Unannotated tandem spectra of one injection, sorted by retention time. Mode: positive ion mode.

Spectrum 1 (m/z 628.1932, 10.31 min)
184.143=8
223.085=53
297.182=7
355.146=25
371.119=100
388.937=5
445.025=62
568.161=11
592.368=13
593.173=58
606.069=5
610.392=17
611.472=8

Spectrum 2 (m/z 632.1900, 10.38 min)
302.989=8
347.251=10
357.106=12
387.289=14
388.238=13
431.434=11
516.579=9
543.904=15
547.063=48
572.382=34
573.730=35
574.548=23
575.201=20
576.281=100
585.350=15
589.470=10
590.298=11
594.307=8
595.903=23
602.797=10
614.449=68
615.435=30

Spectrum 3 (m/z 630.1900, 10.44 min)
184.076=18
224.241=16
293.162=24
373.198=33
377.135=27
395.237=16
459.283=17
495.289=15
537.689=27
545.058=100
556.279=28
566.981=20
570.160=47
571.824=44
572.901=36
586.005=43
586.850=37
594.283=60
611.477=33
612.669=76
613.563=56
622.849=16

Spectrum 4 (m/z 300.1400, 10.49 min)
81.000=3
110.065=2
146.106=3
159.180=3
168.154=3
191.200=4
200.227=2
214.944=3
216.170=2
218.117=2
225.238=2
226.064=2
240.215=6
241.065=9
242.136=3
242.999=10
254.303=5
256.174=5
259.141=3
282.143=16
283.253=37
300.143=100

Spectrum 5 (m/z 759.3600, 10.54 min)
184.073=11
219.175=11
387.147=14
401.207=14
579.208=8
589.184=9
617.217=9
645.250=61
646.253=8
701.311=100
702.320=14
727.343=15
759.369=18

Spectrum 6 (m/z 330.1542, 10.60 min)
98.083=7
130.173=7
145.069=26
186.056=73
207.192=20
227.160=6
238.259=28
258.171=21
268.312=41
270.210=74
271.005=8
271.990=28
273.112=17
283.279=8
293.256=6
294.083=11
295.153=7
298.212=74
302.308=9
311.287=32
312.268=100
313.181=41

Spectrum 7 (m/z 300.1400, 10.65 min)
105.072=10
106.042=4
168.024=5
171.117=5
180.170=7
182.081=6
200.251=13
206.046=6
215.010=15
225.982=10
227.787=9
240.210=13
241.132=28
242.046=13
244.073=9
245.129=10
254.167=10
255.777=10
257.979=11
263.025=9
282.228=69
283.271=100

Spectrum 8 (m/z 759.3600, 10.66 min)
184.073=4
357.164=15
358.167=22
359.164=5
426.193=5
457.216=20
458.219=35
459.219=12
670.279=18
671.279=11
701.305=5
702.305=14
703.306=8
726.342=100
727.343=59
759.368=19

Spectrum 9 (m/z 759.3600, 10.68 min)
457.243=6
458.202=10
701.324=40
702.271=33
703.262=17
725.353=5
726.316=100
727.296=62
741.339=4

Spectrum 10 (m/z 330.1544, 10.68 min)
120.132=3
145.104=12
186.058=20
258.098=2
330.155=100

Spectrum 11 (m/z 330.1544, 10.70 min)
88.113=58
186.030=4
297.359=6
298.315=100

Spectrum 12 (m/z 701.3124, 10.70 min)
184.073=4
189.031=12
198.992=23
241.063=20
245.094=33
301.101=4
331.086=24
387.148=73
401.209=82
505.095=16
533.126=9
561.156=80
589.188=54
617.219=54
645.250=100
669.276=6
673.280=11
701.311=33

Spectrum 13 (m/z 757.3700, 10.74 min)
457.175=12
669.319=4
701.299=32
725.377=100
726.350=13

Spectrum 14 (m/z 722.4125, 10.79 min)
532.296=67
533.266=10
705.505=4
722.419=100

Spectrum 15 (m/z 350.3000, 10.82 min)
143.063=2
144.093=2
171.093=38
218.084=33
332.326=2
350.300=100

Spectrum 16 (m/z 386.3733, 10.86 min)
105.084=10
120.116=11
135.100=11
205.197=10
217.946=10
270.816=10
280.183=10
302.146=21
304.186=14
310.344=11
315.178=16
328.255=11
329.316=13
330.127=26
345.279=23
350.254=70
351.213=15
352.227=24
355.257=13
358.396=12
368.357=65
369.231=100

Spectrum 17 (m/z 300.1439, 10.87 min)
123.083=8
168.018=10
199.232=7
240.265=5
241.902=15
245.088=6
255.305=11
256.309=14
257.206=15
258.176=4
264.166=7
282.339=36
283.249=100

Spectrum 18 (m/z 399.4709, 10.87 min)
101.096=5
115.072=100
143.011=6
199.073=21
213.055=39
296.295=5
358.445=23

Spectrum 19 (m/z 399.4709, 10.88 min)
115.036=8
198.991=7
299.109=42
358.403=100
376.423=7
381.266=8

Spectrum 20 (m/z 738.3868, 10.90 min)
302.222=11
467.526=5
493.548=9
495.547=5
520.318=31
521.348=12
548.255=100
549.359=11
614.482=4
670.500=6
677.881=5
678.642=16
679.430=10
680.377=9
695.593=4
700.428=6
701.575=6
702.550=9
705.828=5
706.650=5
720.318=21
721.395=24

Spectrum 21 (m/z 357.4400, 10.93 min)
255.291=22
267.001=24
268.985=23
283.276=27
296.908=40
310.378=100
313.214=22
339.283=75

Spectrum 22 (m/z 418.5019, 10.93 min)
98.975=8
357.440=7
376.456=100
377.458=22

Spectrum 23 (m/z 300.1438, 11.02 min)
147.029=6
239.986=11
241.009=9
245.144=18
256.088=5
264.129=4
265.119=14
270.072=15
271.283=5
282.210=39
283.208=100

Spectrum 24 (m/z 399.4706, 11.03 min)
115.129=4
146.129=6
199.056=18
255.253=8
299.143=100
300.259=5
339.264=4
353.391=5
381.278=16

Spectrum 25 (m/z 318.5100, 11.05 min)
106.019=9
111.133=100
140.151=7
143.160=27
158.194=6

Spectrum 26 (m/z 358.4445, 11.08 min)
357.437=27
358.066=1
358.150=2
358.187=2
358.250=1
358.292=1
358.362=3
358.445=100

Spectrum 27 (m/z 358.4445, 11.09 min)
211.089=9
230.143=8
266.224=15
268.133=20
269.075=14
270.932=7
277.079=7
282.081=6
282.773=7
284.230=12
298.117=9
300.243=12
312.346=14
313.192=7
316.285=7
317.216=7
320.979=7
323.087=20
328.952=6
340.328=68
341.295=100
342.233=8

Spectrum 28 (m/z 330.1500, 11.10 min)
101.114=14
186.141=13
255.234=25
256.234=100
270.309=9
312.297=16
313.198=5

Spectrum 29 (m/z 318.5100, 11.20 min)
221.274=46
238.783=72
255.260=79
270.237=36
277.349=29
286.272=41
300.337=100

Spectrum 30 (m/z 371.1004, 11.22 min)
149.045=9
266.999=100
281.051=14
285.009=94
299.062=5
339.038=5
355.070=91

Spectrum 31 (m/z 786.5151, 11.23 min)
374.235=27
435.318=10
487.100=7
533.140=100
568.333=6
701.284=5
705.507=4
726.418=5
728.359=13
730.451=9
740.392=5
741.221=5
768.488=9
769.491=5

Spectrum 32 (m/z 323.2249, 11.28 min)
97.128=6
165.113=19
168.150=8
179.065=8
203.087=6
211.252=13
213.246=18
218.150=10
221.249=10
223.203=13
224.160=5
235.224=17
262.852=33
264.706=6
265.323=18
281.036=12
281.946=8
287.276=19
291.102=6
302.255=8
305.229=100
306.247=11

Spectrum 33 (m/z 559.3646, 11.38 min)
223.051=20
224.070=11
225.085=12
259.172=11
360.186=11
371.267=11
372.225=17
373.128=10
374.177=41
405.276=11
443.318=10
447.297=14
474.882=9
499.366=29
500.996=44
503.280=57
515.629=12
523.265=46
540.599=27
541.448=100
542.332=50
550.029=12

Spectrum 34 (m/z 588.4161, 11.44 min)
304.912=16
470.452=17
471.444=13
473.126=13
501.259=50
502.701=34
503.387=46
504.069=15
506.411=16
524.794=15
528.300=47
529.388=56
530.152=65
531.233=62
543.803=20
545.007=13
552.068=72
553.167=40
556.437=24
569.464=28
570.457=79
571.400=100

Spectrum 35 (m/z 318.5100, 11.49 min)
96.098=58
120.128=17
127.104=100
128.100=10
214.257=22
233.148=21
244.297=10
254.269=17
256.295=20
259.063=19
260.163=10
273.213=21
282.177=24
300.326=84

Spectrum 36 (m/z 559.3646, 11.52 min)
447.151=9
503.213=100

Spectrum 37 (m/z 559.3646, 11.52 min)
498.796=4
503.248=100
504.235=5
541.415=11
542.441=7

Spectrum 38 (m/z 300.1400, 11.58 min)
99.021=15
116.081=8
168.046=10
176.182=9
189.117=10
214.976=16
225.104=8
240.127=50
241.235=31
243.146=20
254.316=23
268.145=9
271.940=5
282.155=87
283.254=100
291.944=5

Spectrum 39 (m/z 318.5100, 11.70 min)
104.093=16
122.133=17
125.100=37
138.184=15
139.932=24
156.850=21
204.988=25
207.191=100
230.188=18
233.155=22
235.276=15
259.161=19
260.166=17
273.116=13
274.895=11
277.996=38
280.049=29
300.319=31
301.153=69

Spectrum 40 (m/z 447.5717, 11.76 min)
104.041=8
105.070=6
128.040=10
147.053=100
148.068=14

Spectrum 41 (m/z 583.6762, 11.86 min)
219.164=24
224.982=17
311.273=8
413.280=14
414.189=12
453.345=8
493.438=14
498.755=17
509.385=14
523.404=36
524.345=28
525.485=100
527.243=10
538.363=9
539.252=9
547.282=40
548.406=22
551.555=29
565.204=40
566.191=41
567.218=10
574.605=9

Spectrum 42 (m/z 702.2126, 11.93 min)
147.064=4
149.045=9
223.063=29
225.042=7
241.061=7
245.093=14
266.998=19
281.051=30
285.009=16
299.062=11
341.018=46
355.069=100
359.028=21
401.209=22
402.212=20
429.088=10

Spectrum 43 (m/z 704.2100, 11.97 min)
223.114=13
224.124=5
225.000=7
283.030=6
297.059=9
355.058=9
356.013=8
357.009=11
371.048=18
372.014=10
373.047=22
429.069=14
430.074=14
431.024=32
445.080=26
446.080=21
447.046=70
521.108=6
653.139=9
667.505=7
669.021=100
687.172=6

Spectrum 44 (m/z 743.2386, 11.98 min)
184.135=26
261.041=25
358.303=25
385.212=19
407.980=22
441.401=19
489.536=21
525.120=18
595.292=33
625.040=48
651.506=18
658.402=44
672.506=23
675.271=24
683.292=99
684.895=100
685.723=57
687.482=42
707.234=24
724.785=37
725.598=89
726.565=58

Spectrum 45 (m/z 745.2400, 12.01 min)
184.097=26
312.127=25
328.111=25
410.156=62
417.158=33
450.048=21
523.355=28
629.979=26
635.281=35
659.777=54
661.133=38
669.248=40
670.859=39
685.323=100
687.773=34
688.547=24
689.570=64
701.340=18
708.880=24
709.651=22
727.700=97
728.685=45

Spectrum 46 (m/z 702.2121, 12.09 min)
118.894=5
123.120=5
149.045=11
207.032=7
222.160=5
223.064=28
263.158=5
266.998=20
281.051=33
285.009=19
290.355=5
299.062=12
299.685=6
341.018=48
349.063=5
355.070=100
359.030=18
398.927=6
401.209=5
406.831=5
429.090=14
588.985=5

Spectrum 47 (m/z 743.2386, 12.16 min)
184.168=27
436.411=20
443.316=24
615.259=18
617.461=29
626.933=23
653.604=24
658.061=46
659.049=33
661.252=22
682.429=29
683.450=39
684.633=55
685.386=59
686.205=38
687.368=51
698.827=29
705.259=19
707.166=44
708.511=25
724.919=37
725.594=100

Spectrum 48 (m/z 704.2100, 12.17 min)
224.148=7
280.981=8
297.111=15
315.125=16
355.178=12
356.121=7
357.148=16
371.059=34
372.196=21
373.099=21
429.087=10
430.104=9
431.089=32
445.129=24
446.201=14
447.111=58
521.228=10
619.193=8
646.498=9
668.968=100
686.475=12
695.330=8

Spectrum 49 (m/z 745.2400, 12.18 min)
153.135=14
227.091=13
237.170=26
265.146=14
333.273=16
465.278=17
541.491=15
601.827=14
626.743=16
629.187=18
650.064=13
659.610=22
663.554=27
685.340=82
686.449=50
687.364=99
688.440=23
689.243=36
701.771=23
726.612=72
727.586=100
728.605=75

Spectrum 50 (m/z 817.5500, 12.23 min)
219.133=8
576.174=73
632.167=100
688.291=22

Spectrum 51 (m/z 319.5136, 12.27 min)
95.049=32
109.114=8
111.117=10
123.077=8
127.155=9
151.156=20
163.179=7
165.149=8
189.230=7
191.217=8
207.190=9
209.128=8
249.289=7
259.047=12
260.016=7
260.899=13
262.211=7
263.207=6
273.300=7
277.187=8
301.248=100
302.173=16

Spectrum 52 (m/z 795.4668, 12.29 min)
127.015=15
184.074=11
227.068=24
245.094=9
281.249=9
311.258=45
330.077=5
401.211=20
402.851=4
435.934=4
437.266=100
531.389=5
544.500=5
596.219=4
611.407=90
734.651=4
788.529=4

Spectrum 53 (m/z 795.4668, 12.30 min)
437.209=18
611.403=17
736.787=13
737.422=100

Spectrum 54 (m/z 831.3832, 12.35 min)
163.061=16
241.062=5
343.079=16
353.188=6
357.165=12
361.105=13
375.120=15
383.198=4
431.183=76
531.236=100
669.277=8
725.340=27
743.296=22
775.323=7
799.359=72
831.385=7

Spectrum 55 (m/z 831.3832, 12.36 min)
431.171=14
531.235=29
725.375=46
743.346=5
775.331=49
799.393=100

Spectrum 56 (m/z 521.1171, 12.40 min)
206.963=7
211.064=4
223.030=51
237.205=6
280.998=100
297.051=37
298.973=51
461.206=9
462.968=8
485.203=7
503.071=64
504.305=13
505.197=5
512.541=4

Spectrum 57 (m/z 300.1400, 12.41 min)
111.033=4
148.008=6
168.018=8
200.112=7
215.106=6
217.109=10
218.141=9
237.281=9
239.223=5
240.002=20
241.129=12
242.153=13
244.270=15
245.023=7
254.183=5
258.129=9
281.116=9
282.242=55
283.296=100
285.206=7

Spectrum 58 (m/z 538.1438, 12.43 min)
95.085=57
104.106=57
117.120=43
184.073=100
198.184=61
233.987=65
271.956=59
281.053=71
282.278=100
283.046=97
342.174=56
429.650=77

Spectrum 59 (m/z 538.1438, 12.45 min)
281.220=15
282.056=8
282.992=6
299.364=12
324.307=5
452.973=23
459.128=4
477.489=5
478.243=24
479.296=7
480.278=24
481.120=12
492.692=8
502.118=8
505.108=19
519.726=16
520.898=100
521.667=16
526.309=5

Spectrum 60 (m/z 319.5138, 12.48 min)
95.103=24
109.130=13
135.168=10
151.122=14
163.149=7
165.205=8
179.230=5
191.190=5
205.193=15
207.252=5
219.179=7
221.202=8
235.136=6
261.051=4
263.115=11
277.104=9
301.265=100

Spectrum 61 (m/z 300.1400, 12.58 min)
67.050=4
177.205=4
199.230=9
214.934=19
216.147=6
218.125=6
219.137=5
236.094=5
240.125=13
241.045=24
242.112=31
243.112=14
255.107=13
256.294=11
258.273=16
259.152=17
264.203=10
283.301=100
285.350=5

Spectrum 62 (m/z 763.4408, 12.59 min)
195.041=18
394.991=3
405.240=80
439.128=25
495.192=37
705.379=6
763.437=100

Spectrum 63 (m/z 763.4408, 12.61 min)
705.351=100

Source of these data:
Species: Homo sapiens
Acquired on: LTQ Velos ETD
Study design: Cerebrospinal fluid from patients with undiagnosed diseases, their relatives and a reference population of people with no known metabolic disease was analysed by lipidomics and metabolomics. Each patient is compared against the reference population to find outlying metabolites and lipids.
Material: cerebrospinal fluid
Clinical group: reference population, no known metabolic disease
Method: LC-MS/MS lipidomics, positive mode
Dataset: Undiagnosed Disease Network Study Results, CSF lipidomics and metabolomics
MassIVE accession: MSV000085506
